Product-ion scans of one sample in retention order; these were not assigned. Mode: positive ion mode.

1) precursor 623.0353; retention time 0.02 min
  291.9393=22
  477.9853=44
  540.0134=89
  541.0057=22
  558.0139=36
  623.0392=100

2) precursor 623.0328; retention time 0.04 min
  415.9691=21
  477.9951=37
  540.0037=78
  558.0124=31
  623.0317=100

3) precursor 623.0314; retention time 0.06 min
  289.9404=19
  393.9613=26
  475.9932=30
  477.9940=19
  540.0020=69
  558.0083=25
  623.0252=100

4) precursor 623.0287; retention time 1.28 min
  81.0374=9
  142.9490=12
  186.9610=10
  245.9500=12
  269.9313=10
  270.0081=15
  287.9378=14
  290.9268=9
  306.8278=13
  318.8847=9
  331.9482=11
  332.9922=11
  352.9411=11
  353.9601=14
  393.9661=16
  415.9778=18
  436.9508=11
  440.9780=11
  455.9893=28
  457.9987=13
  475.9950=22
  477.9881=37
  480.0043=10
  540.0073=94
  540.9945=17
  558.0132=41
  559.0173=14
  623.0339=100

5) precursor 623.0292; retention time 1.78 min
  248.9797=9
  254.9218=8
  281.1231=12
  351.9579=9
  352.9469=11
  373.9660=10
  393.9659=8
  394.9662=10
  395.9718=17
  396.9601=8
  413.9804=18
  415.9710=9
  424.4728=12
  458.9999=8
  468.7826=10
  470.7895=10
  476.0042=18
  477.9894=23
  486.7979=11
  492.7631=9
  514.6658=13
  540.0055=75
  541.0065=12
  558.0090=33
  559.0217=12
  580.4257=9
  621.2980=9
  623.0331=100

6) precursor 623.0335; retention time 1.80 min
  125.9921=13
  186.0209=9
  203.9915=8
  216.0935=10
  226.9764=9
  239.0959=8
  287.9527=14
  290.0085=9
  290.9258=8
  312.9044=10
  372.9077=10
  378.9027=10
  393.9644=11
  415.9660=10
  432.0142=9
  435.7594=8
  435.9776=9
  455.9631=10
  459.0331=8
  475.9893=26
  477.9910=22
  478.9943=12
  491.8264=10
  539.8865=8
  540.0029=70
  558.0222=25
  558.2644=10
  623.0351=100

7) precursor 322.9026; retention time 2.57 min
  83.0647=5
  93.0482=6
  107.0518=8
  108.0581=5
  110.0745=100
  113.0705=5
  119.0590=6
  123.0490=5
  136.0778=16
  161.0963=4
  165.0532=8
  171.0961=4
  176.0815=6
  176.1184=8
  182.0781=13
  183.0801=4
  194.0953=6
  197.1041=10
  197.1428=5
  221.1065=6
  225.0968=11
  231.1232=15
  232.1268=13
  239.1172=10
  249.0916=6
  258.0995=7
  267.1086=12
  304.1503=5

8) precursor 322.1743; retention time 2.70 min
  110.0739=100
  120.0814=12
  130.0701=7
  136.0772=17
  155.0927=9
  165.0546=16
  167.0931=8
  174.0859=9
  176.1357=7
  177.0051=7
  185.1086=15
  188.1129=7
  194.0897=12
  203.1143=7
  207.0256=7
  208.0800=7
  222.0874=7
  231.1221=35
  236.1260=15
  239.1142=12
  266.1581=12
  267.1101=13
  268.1388=7
  275.1228=10
  289.1344=7
  299.1431=10
  303.1532=7
  310.1528=7

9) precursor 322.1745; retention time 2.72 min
  110.0754=100
  111.0739=8
  120.0800=15
  121.0399=8
  123.0441=8
  136.0802=24
  152.0836=16
  176.1159=8
  179.0984=9
  197.1042=8
  202.1057=11
  221.1096=10
  221.1562=11
  225.0940=12
  226.1065=10
  231.1207=29
  239.1059=13
  252.1109=11
  266.1656=8
  267.1207=8
  275.1163=8
  278.9531=9
  279.1124=10
  285.8748=8
  289.1489=14
  291.1655=12
  299.1470=10
  314.1636=10

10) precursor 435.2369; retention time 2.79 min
  101.0747=18
  110.0732=13
  116.0778=16
  129.1035=20
  131.0967=12
  136.0777=16
  140.0726=28
  158.0928=19
  159.1138=11
  185.0915=27
  199.0867=11
  200.1076=11
  203.1048=100
  213.1054=13
  215.1421=15
  217.0811=16
  226.1180=17
  228.1373=15
  229.1361=14
  231.0978=38
  244.1678=41
  297.2000=12
  306.1110=12
  320.1916=11
  358.2096=32
  359.2125=11
  363.0724=11
  414.7199=11

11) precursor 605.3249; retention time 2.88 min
  159.0808=8
  185.1291=12
  219.1364=8
  220.1128=14
  237.1359=54
  243.1427=8
  291.1425=11
  343.1593=9
  350.2180=14
  373.1337=8
  452.2676=10
  457.7299=8
  461.0823=9
  486.2213=9
  501.1855=10
  503.2235=10
  511.2657=9
  537.7886=13
  538.2722=8
  550.2797=9
  555.7883=8
  584.2811=10
  586.2584=13
  592.2885=9
  600.8690=9
  602.2700=14
  603.3438=9
  605.3237=100

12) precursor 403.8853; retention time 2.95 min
  102.0589=15
  110.0741=43
  110.0997=13
  120.0816=28
  129.1044=92
  131.0847=12
  166.0602=62
  166.0874=22
  170.0594=14
  170.1307=11
  173.1259=11
  201.1244=11
  209.1404=12
  220.1096=40
  237.1340=100
  238.1386=12
  240.1382=36
  251.1547=25
  290.1575=17
  290.6871=11
  296.1824=12
  300.1982=11
  312.6798=16
  324.1982=12
  336.1634=15
  350.2177=44
  362.1752=11
  380.1899=21

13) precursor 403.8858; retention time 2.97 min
  84.0866=12
  110.0741=38
  118.0909=12
  120.0824=20
  129.1045=100
  130.0656=11
  130.1076=11
  165.0557=9
  166.0624=25
  166.0835=14
  173.1269=10
  180.1102=14
  209.1413=30
  220.1086=26
  222.1236=12
  223.1534=27
  237.1335=74
  240.1331=37
  251.1496=32
  258.1445=14
  279.1525=12
  290.1586=11
  316.1717=11
  327.1599=10
  345.1679=16
  350.2182=52
  352.1950=10
  380.1935=11

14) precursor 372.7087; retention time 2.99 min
  84.0875=16
  86.0995=22
  91.0625=13
  110.0745=100
  120.0817=17
  129.1037=51
  132.1022=9
  141.1045=15
  156.0779=21
  157.0596=14
  166.0626=17
  173.1300=18
  175.0711=13
  178.1356=15
  181.1061=19
  186.1260=10
  190.0932=10
  201.1217=16
  209.1036=25
  223.1559=15
  229.1279=13
  229.1554=21
  243.1341=20
  249.1222=10
  272.1329=14
  318.9191=9
  319.8488=12
  357.1878=10

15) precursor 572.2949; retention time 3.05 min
  115.0934=12
  120.0811=8
  133.0683=8
  201.1253=10
  203.0999=18
  215.1382=15
  229.1568=22
  230.1144=13
  231.1008=19
  291.1443=100
  292.1410=12
  295.1603=9
  313.1860=8
  316.1528=9
  337.6874=8
  368.2087=8
  416.1902=15
  424.2181=10
  442.2354=13
  443.2260=8
  464.7178=23
  496.2976=9
  498.7642=9
  507.7616=10
  551.2899=9
  564.5547=8
  568.9439=9
  570.7592=10

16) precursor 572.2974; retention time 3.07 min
  129.1051=19
  157.1115=6
  166.0861=5
  187.1075=10
  203.1076=7
  217.1146=5
  229.1195=7
  229.1558=16
  231.1007=6
  244.1246=7
  246.1424=7
  279.0884=6
  291.1451=100
  292.1483=30
  341.2119=5
  377.1480=5
  417.2043=5
  442.2278=6
  456.2133=8
  458.2474=5
  464.7190=6
  495.2247=5
  501.2760=5
  507.2711=7
  537.9714=6
  569.2238=7
  569.2952=5
  569.8141=6

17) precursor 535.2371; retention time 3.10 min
  84.0846=17
  102.0563=22
  110.0768=11
  116.0711=11
  120.0826=20
  129.1042=13
  165.0510=9
  173.1261=16
  175.0878=15
  212.1040=9
  226.1188=11
  235.1081=100
  236.1143=9
  260.2023=10
  263.0981=25
  273.1250=9
  279.1711=15
  283.1289=17
  291.1407=68
  292.1497=17
  306.1414=10
  349.1740=10
  448.1957=17
  448.5381=12
  469.2421=13
  481.2297=13
  513.0101=9
  526.9818=10

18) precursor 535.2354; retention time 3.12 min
  116.0682=11
  120.0633=14
  120.0808=26
  129.1052=18
  136.0794=24
  157.1002=22
  167.1172=11
  175.0832=11
  185.0946=25
  199.0708=14
  201.1241=25
  235.1084=100
  263.1045=18
  273.1331=14
  283.1255=29
  300.1713=12
  362.1400=14
  407.1929=14
  409.2146=14
  438.7029=12
  447.8697=29
  448.2029=27
  488.7226=11
  525.2267=14
  529.2902=14
  530.2422=15
  532.2617=12
  532.6126=11

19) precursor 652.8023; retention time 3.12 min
  115.0944=8
  129.1061=11
  183.1177=11
  203.1014=10
  215.1459=9
  226.1258=9
  291.1452=11
  305.1500=7
  373.1768=7
  389.2587=8
  399.2477=8
  494.2249=8
  499.2787=8
  505.1527=7
  521.1831=7
  548.2952=10
  564.1166=8
  566.8306=8
  567.9507=8
  573.2892=10
  598.6351=12
  607.3724=9
  637.0577=9
  649.3581=10
  650.3080=11
  650.3854=25
  650.9752=8
  652.8016=100

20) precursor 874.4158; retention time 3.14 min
  213.0887=6
  247.1253=5
  284.1223=7
  326.0977=6
  337.1846=5
  343.1225=7
  361.1451=5
  383.1887=6
  401.2000=100
  402.2036=32
  456.2034=17
  474.2141=9
  502.2496=14
  562.2322=5
  571.2692=5
  607.3488=5
  636.8289=5
  682.3249=7
  716.7428=5
  739.3263=12
  757.3266=8
  758.3336=5
  758.4292=5
  836.1744=5
  838.4149=8
  856.4108=6
  870.9550=5
  874.4165=24

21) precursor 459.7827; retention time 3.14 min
  86.1032=19
  120.0833=45
  132.1046=13
  136.0770=37
  165.0547=43
  166.0856=17
  182.0807=23
  183.1106=12
  201.1226=35
  203.1010=13
  215.1428=14
  216.1351=13
  226.1279=13
  229.1162=14
  263.1394=14
  314.6700=29
  357.2127=18
  371.2129=27
  381.1924=13
  381.2351=12
  382.1435=15
  386.2479=15
  386.7451=15
  404.2426=13
  432.7396=14
  442.7435=15
  451.2698=14
  459.7854=100

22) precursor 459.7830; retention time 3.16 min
  84.0852=13
  86.1002=14
  102.0563=14
  110.0733=11
  115.0887=13
  120.0846=34
  129.1063=14
  136.0782=35
  159.0960=12
  166.0873=28
  182.0770=20
  187.1119=13
  195.0773=13
  216.0980=11
  229.1193=20
  307.7059=14
  355.7390=31
  356.2391=11
  357.2280=11
  371.2173=19
  377.7340=24
  386.2474=46
  386.7545=13
  438.2823=43
  438.7788=14
  451.2758=17
  451.7758=12
  459.7825=100

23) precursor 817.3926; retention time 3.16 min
  84.0845=6
  127.0574=6
  201.1257=6
  213.0849=9
  227.1017=6
  229.1162=9
  284.1237=26
  285.1303=7
  298.1409=5
  314.1333=6
  371.1898=6
  383.1993=20
  399.1871=16
  401.1992=100
  401.3021=5
  402.2032=16
  403.1785=22
  404.1837=8
  415.2178=8
  417.1797=6
  449.2104=6
  502.2437=12
  553.2628=8
  701.3318=7
  799.3860=10
  800.3966=6
  815.4193=9
  817.3849=18

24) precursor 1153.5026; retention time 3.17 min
  275.0893=3
  366.1356=10
  445.1890=4
  477.2332=4
  482.2126=3
  493.2940=4
  528.2244=4
  529.2711=3
  538.3323=3
  567.2975=3
  622.3029=4
  644.3064=8
  655.2861=7
  671.1790=3
  702.3890=3
  715.0774=3
  811.3067=3
  811.3441=3
  858.3848=3
  860.3565=8
  918.3086=3
  941.3604=7
  988.4069=6
  1017.7786=4
  1021.4376=3
  1126.2799=4
  1136.4832=3
  1153.5043=100

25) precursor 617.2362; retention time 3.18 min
  101.0754=17
  120.0823=26
  166.0854=60
  185.1650=97
  186.0902=17
  186.1667=18
  213.1568=79
  214.1660=19
  227.1730=17
  277.1174=15
  294.1468=22
  318.1617=26
  362.1495=100
  363.1513=21
  388.1429=16
  396.1820=17
  421.6734=20
  428.1445=13
  430.1886=27
  432.1466=21
  467.2285=18
  484.2499=17
  559.7255=16
  568.2501=14
  608.2319=15
  615.2750=20
  615.3290=27
  617.2374=15

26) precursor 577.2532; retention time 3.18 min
  84.0503=17
  120.0838=40
  136.0785=14
  166.0865=81
  185.1647=70
  187.1063=15
  201.1213=29
  202.1252=24
  203.1035=100
  213.1579=37
  217.0793=35
  229.1191=46
  231.1032=18
  242.1538=19
  263.1026=14
  276.1396=18
  277.1168=64
  350.1761=28
  358.1678=17
  421.6805=15
  432.1380=16
  453.4361=14
  472.2155=14
  494.7277=14
  529.2706=14
  568.7882=15
  572.2938=15
  573.9634=14

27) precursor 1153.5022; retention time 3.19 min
  366.1346=5
  423.1775=2
  493.2838=3
  511.2274=3
  522.2849=3
  574.2119=2
  576.2686=3
  587.2753=2
  624.3930=3
  637.3488=2
  645.3132=3
  675.3309=3
  676.9877=3
  713.3185=3
  732.3209=3
  740.2670=3
  750.3724=2
  772.5123=3
  843.3450=2
  854.3057=4
  860.3693=6
  872.4253=2
  910.3516=3
  941.3554=3
  988.4356=5
  989.4186=9
  1146.3319=2
  1153.5026=100

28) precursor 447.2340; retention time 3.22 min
  110.0731=19
  120.0835=36
  129.1076=17
  130.0833=23
  136.0785=15
  146.0600=20
  157.0551=15
  159.0914=28
  170.0560=19
  181.1129=15
  187.1105=16
  188.0688=100
  189.0803=15
  201.1199=26
  202.0810=15
  205.0934=24
  214.1205=14
  243.1354=16
  263.1396=19
  357.2007=17
  366.8558=15
  377.2087=16
  382.2489=14
  385.1910=14
  405.8865=54
  406.2148=22
  415.2221=41
  420.8910=25

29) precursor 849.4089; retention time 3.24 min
  101.0700=6
  189.1181=6
  217.1226=6
  261.0742=6
  348.1610=12
  439.2545=6
  451.2477=6
  502.2449=28
  517.2112=8
  530.9547=6
  544.9271=6
  559.2635=5
  560.2379=14
  571.3485=9
  587.7507=6
  591.6910=6
  597.2270=5
  639.3052=11
  655.1782=6
  661.2932=13
  677.8115=6
  779.3706=6
  803.4284=7
  808.0141=23
  809.1247=6
  823.8248=7
  847.6955=6
  849.4064=100

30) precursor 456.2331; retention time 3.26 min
  102.0585=34
  110.0731=42
  120.0840=44
  129.1043=93
  130.0527=26
  130.0882=22
  136.0741=17
  181.0975=20
  188.0701=20
  192.0765=15
  209.1037=70
  213.0880=25
  215.1396=100
  219.0789=18
  229.1541=28
  241.0853=17
  244.1319=17
  247.1381=18
  265.1239=17
  279.1354=16
  285.1293=16
  312.1933=36
  346.1589=31
  357.1921=17
  378.8533=16
  384.8588=18
  434.2545=20
  446.2123=15

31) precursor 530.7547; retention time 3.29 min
  84.0486=40
  86.1000=47
  120.0827=76
  130.0684=34
  159.0910=47
  188.0686=25
  200.1388=38
  215.1398=30
  225.0630=26
  228.1357=27
  229.1183=40
  254.0553=25
  263.0974=43
  273.1331=100
  274.1340=36
  276.0426=31
  284.1007=40
  286.1766=44
  301.1483=26
  340.0900=29
  382.1401=29
  443.1913=31
  446.2627=25
  466.6874=28
  468.1990=46
  495.2613=28
  503.2419=44
  530.7597=44

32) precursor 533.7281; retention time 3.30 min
  86.1018=30
  110.0732=19
  120.0820=59
  129.1048=44
  130.0678=21
  132.1037=19
  142.0610=20
  159.0934=26
  169.0871=23
  170.0623=21
  187.1081=26
  213.1562=18
  215.1399=20
  225.0661=30
  229.1118=19
  240.1334=26
  256.1106=41
  260.1947=33
  263.1010=22
  273.1344=100
  288.0843=18
  338.1783=27
  389.2397=18
  445.2435=20
  472.2197=18
  516.6915=27
  531.2729=66
  533.7318=48

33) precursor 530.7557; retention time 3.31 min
  118.0893=29
  120.0820=100
  129.1055=43
  136.0767=23
  173.1277=18
  183.1137=25
  200.1365=13
  201.1229=13
  226.1165=15
  228.1279=14
  229.1172=25
  235.1103=33
  240.1335=14
  246.1414=22
  253.1192=20
  260.2014=15
  263.1010=29
  264.1052=20
  273.1332=29
  276.0391=17
  300.1510=14
  416.6953=16
  436.2339=17
  457.2219=17
  458.2191=13
  472.2208=24
  516.6992=20
  530.7502=47

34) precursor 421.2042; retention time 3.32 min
  84.0855=24
  110.0743=14
  120.0837=17
  127.0903=12
  129.1041=100
  130.1080=11
  136.0776=42
  146.0587=12
  147.1139=8
  155.0816=11
  159.0926=7
  186.1232=56
  187.1276=10
  188.0724=14
  214.1187=11
  221.1023=7
  222.0952=10
  225.1042=12
  226.1166=13
  243.1438=18
  269.1240=15
  269.1595=9
  299.1496=10
  300.1648=16
  317.1602=13
  374.1835=8
  397.2130=9
  406.2053=10

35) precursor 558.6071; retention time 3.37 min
  129.1039=23
  183.1530=41
  187.1057=41
  188.0697=94
  201.1227=46
  205.0950=47
  211.1469=32
  215.0991=23
  215.1353=33
  217.1213=25
  227.1046=21
  230.1545=24
  312.1862=100
  314.1687=22
  331.1931=39
  344.1606=27
  367.2028=25
  375.2057=21
  405.8695=39
  406.2025=45
  411.1992=24
  415.2285=25
  443.9990=26
  447.2191=39
  544.2770=32
  544.7665=52
  555.2943=25
  555.8596=21

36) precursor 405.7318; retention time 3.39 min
  86.1011=17
  103.0560=8
  110.0734=25
  112.0916=9
  115.0879=11
  120.0826=100
  121.0869=17
  129.1055=30
  143.1189=35
  144.1202=9
  146.0584=8
  157.1003=8
  166.0883=12
  167.0815=9
  171.1125=9
  173.1289=29
  175.0917=8
  181.1010=8
  189.0892=8
  197.1040=9
  197.1288=10
  201.1270=9
  212.1386=12
  215.1435=12
  240.1372=9
  306.1238=10
  314.1096=8
  374.1902=14

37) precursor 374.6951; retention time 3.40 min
  102.0568=10
  105.0727=11
  110.0631=14
  110.0745=16
  116.0690=15
  120.0888=24
  129.1075=29
  130.0705=10
  159.0961=13
  166.0604=15
  181.0717=12
  185.0532=16
  197.1286=16
  209.1292=10
  215.1447=18
  217.0800=31
  220.0816=12
  229.1536=100
  230.1659=31
  231.1142=14
  258.1597=16
  294.1805=16
  303.0801=10
  311.1042=11
  318.0922=11
  339.2349=12
  357.2463=19
  359.6987=11

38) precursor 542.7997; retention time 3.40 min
  86.1020=13
  120.0830=38
  129.1040=18
  141.1049=16
  143.1164=15
  155.1174=15
  173.0923=14
  173.1297=31
  183.1478=13
  184.1536=24
  185.0923=31
  199.1782=78
  201.1213=37
  203.1037=56
  211.1453=20
  225.1258=16
  227.1746=19
  229.1191=14
  231.0966=100
  243.1308=16
  302.1332=32
  318.1736=20
  325.1837=31
  415.2260=14
  484.2678=18
  530.2701=13
  534.0390=19

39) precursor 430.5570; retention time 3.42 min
  110.0736=82
  120.0830=47
  129.1031=21
  130.0725=16
  138.0652=15
  141.1045=12
  156.0772=12
  159.0916=12
  169.0983=29
  178.1341=18
  201.1208=16
  209.1013=14
  215.1386=14
  216.1316=14
  223.1552=93
  227.1139=75
  228.1239=27
  229.1512=16
  231.1115=23
  237.1343=15
  251.1501=100
  252.1472=23
  270.1422=16
  298.1372=33
  326.1802=17
  377.2246=12
  417.2028=11
  423.2373=13

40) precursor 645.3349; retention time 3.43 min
  86.0997=4
  110.0746=8
  120.0835=10
  132.1068=4
  136.0793=5
  166.0859=3
  185.1651=5
  187.1075=8
  213.1609=5
  223.1552=29
  224.1545=4
  227.1134=8
  229.1550=5
  251.1484=53
  252.1520=13
  494.2695=10
  495.2807=4
  520.2607=6
  600.8096=3
  642.3172=6
  642.3624=7
  642.4562=16
  642.6625=4
  643.3222=5
  643.4546=10
  643.6984=7
  643.8293=9
  645.3337=100

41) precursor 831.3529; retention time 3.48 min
  229.1517=32
  250.1180=24
  251.1008=50
  259.1053=30
  278.1123=23
  279.1050=36
  295.1683=26
  336.1202=42
  395.1785=20
  409.1701=19
  409.2014=26
  422.1605=29
  426.1988=67
  454.1909=56
  474.1561=23
  492.1688=22
  519.1832=35
  520.1683=27
  525.2283=42
  526.2390=26
  536.2348=21
  537.1942=50
  640.2583=19
  683.2267=31
  700.2561=50
  701.2515=26
  813.3339=19
  831.3530=100

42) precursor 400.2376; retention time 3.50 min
  103.0599=13
  110.0742=87
  120.0822=100
  143.1252=15
  155.0977=13
  171.1181=14
  176.1159=14
  185.0950=15
  199.1815=14
  225.0987=22
  231.1213=22
  243.1497=13
  253.0934=15
  267.1107=30
  268.1154=13
  270.1073=19
  272.1726=16
  283.1378=14
  326.1369=20
  335.1635=16
  335.8388=14
  336.8371=15
  344.6754=13
  351.1752=17
  367.2021=15
  373.8420=14
  379.1855=16
  388.1705=16

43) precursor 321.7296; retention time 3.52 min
  84.0841=15
  86.0996=58
  87.1041=20
  112.0895=6
  113.0743=14
  115.0393=7
  120.0848=11
  129.1038=56
  130.0880=66
  136.0774=13
  143.1200=100
  147.1153=71
  171.1130=15
  185.1626=24
  199.1791=96
  199.2433=7
  200.1815=11
  220.2242=7
  225.1698=7
  227.1739=68
  228.1778=25
  229.1550=7
  246.1826=70
  258.1320=7
  265.1096=7
  270.0261=7
  312.7172=8
  314.1337=11

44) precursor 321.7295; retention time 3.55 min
  84.0829=17
  86.1010=37
  87.1004=6
  110.0732=29
  120.0833=11
  129.1039=51
  130.0878=42
  132.0822=12
  136.0780=8
  143.1189=100
  144.1212=12
  147.1137=77
  166.0595=6
  176.1200=8
  182.0800=7
  185.1658=35
  199.1805=44
  200.1865=13
  201.1843=8
  211.1444=9
  221.1139=7
  227.1738=43
  228.1732=6
  229.1489=6
  237.1289=5
  246.1863=25
  267.1084=6
  314.1310=7

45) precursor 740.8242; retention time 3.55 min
  136.0754=7
  143.0829=5
  159.0770=4
  161.0959=9
  189.0891=16
  189.1222=19
  272.1217=10
  279.1388=4
  290.1690=47
  291.1806=8
  413.2405=9
  484.3279=10
  485.3410=4
  534.2076=5
  583.2494=5
  632.7587=5
  637.7853=5
  638.2712=6
  646.7756=22
  647.2891=12
  648.2617=5
  666.2764=8
  666.7781=7
  675.2707=9
  722.8105=5
  732.3229=7
  738.3430=7
  740.8224=100

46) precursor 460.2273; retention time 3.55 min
  84.0870=40
  86.1004=27
  118.0891=63
  120.0848=33
  129.1021=37
  130.0686=78
  136.0787=20
  152.0744=28
  159.0920=100
  160.0928=21
  173.0608=20
  173.1272=28
  185.0891=19
  187.1099=44
  198.0772=32
  201.1220=24
  225.1371=29
  233.1113=84
  233.1452=20
  242.1857=37
  246.1282=19
  274.1166=41
  314.1838=21
  330.1782=47
  344.1694=21
  389.1470=31
  400.2158=19
  414.2355=31

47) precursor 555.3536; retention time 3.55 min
  86.0978=3
  120.0826=6
  129.1035=11
  130.0875=8
  147.1132=10
  183.1544=3
  201.1256=4
  215.1201=3
  218.1495=16
  219.1534=3
  227.1058=4
  229.1501=3
  258.1418=6
  263.1407=3
  295.1643=3
  297.1497=4
  325.1519=7
  331.2318=3
  343.2304=3
  397.1993=3
  402.1695=3
  440.2374=3
  459.2269=3
  467.2415=3
  490.9618=3
  496.3541=9
  553.3182=3
  555.3522=100

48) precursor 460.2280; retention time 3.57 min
  84.0860=32
  86.0994=11
  118.0887=42
  120.0838=19
  129.1049=55
  130.0663=100
  136.0778=20
  159.0930=90
  160.0984=19
  169.1006=14
  173.0597=12
  173.0925=13
  187.1073=25
  198.0757=14
  201.1222=22
  214.1168=13
  215.1020=16
  233.1132=54
  237.1251=13
  260.0887=11
  274.1190=23
  285.0850=16
  299.2065=13
  330.1768=18
  373.1649=16
  414.2320=26
  415.2339=11
  428.1498=18

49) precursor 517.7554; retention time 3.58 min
  103.0559=22
  120.0828=85
  121.0870=14
  136.0749=14
  144.0790=13
  155.0845=16
  157.0632=27
  159.0909=24
  175.0761=13
  188.0705=100
  195.0911=13
  201.1218=21
  205.0960=68
  212.1398=15
  235.1221=42
  237.1213=16
  251.1502=13
  286.1369=20
  318.1917=12
  363.1818=13
  415.2280=14
  466.2152=12
  484.2097=20
  490.7750=12
  492.2167=29
  493.2249=12
  494.2182=16
  509.2419=18

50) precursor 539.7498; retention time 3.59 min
  110.0736=24
  120.0841=29
  129.1038=15
  136.0787=27
  141.1039=14
  159.0924=20
  169.0979=27
  183.1484=17
  188.0711=100
  189.0818=13
  205.0975=74
  215.1402=11
  231.0980=12
  235.1151=20
  243.1356=20
  251.1502=11
  267.1134=18
  277.1117=11
  286.1723=46
  363.1767=19
  381.1655=24
  381.6668=13
  382.1608=12
  389.6926=11
  415.2294=13
  424.2603=12
  483.2262=16
  492.2238=20

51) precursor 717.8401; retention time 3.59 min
  120.0797=17
  166.0856=19
  258.1089=100
  259.1102=11
  280.1280=15
  283.1379=11
  301.1470=31
  329.1442=50
  330.1425=30
  373.1295=20
  415.2363=19
  425.1626=12
  487.2080=12
  524.7581=12
  541.2416=14
  553.7678=47
  554.2607=33
  555.2720=13
  589.2982=31
  589.7960=16
  606.7817=14
  643.7399=11
  663.8144=18
  702.8792=11
  708.8454=16
  709.3323=10
  715.0735=12
  717.8409=92

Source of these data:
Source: Homo sapiens
Acquired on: maXis
Study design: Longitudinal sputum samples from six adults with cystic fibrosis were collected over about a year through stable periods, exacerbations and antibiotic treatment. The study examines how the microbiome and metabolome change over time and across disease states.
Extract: ethyl acetate and methanol
Clinical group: cystic fibrosis
Method: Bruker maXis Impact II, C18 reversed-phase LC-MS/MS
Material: sputum
Data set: Longitudinal CF Sputum Samples
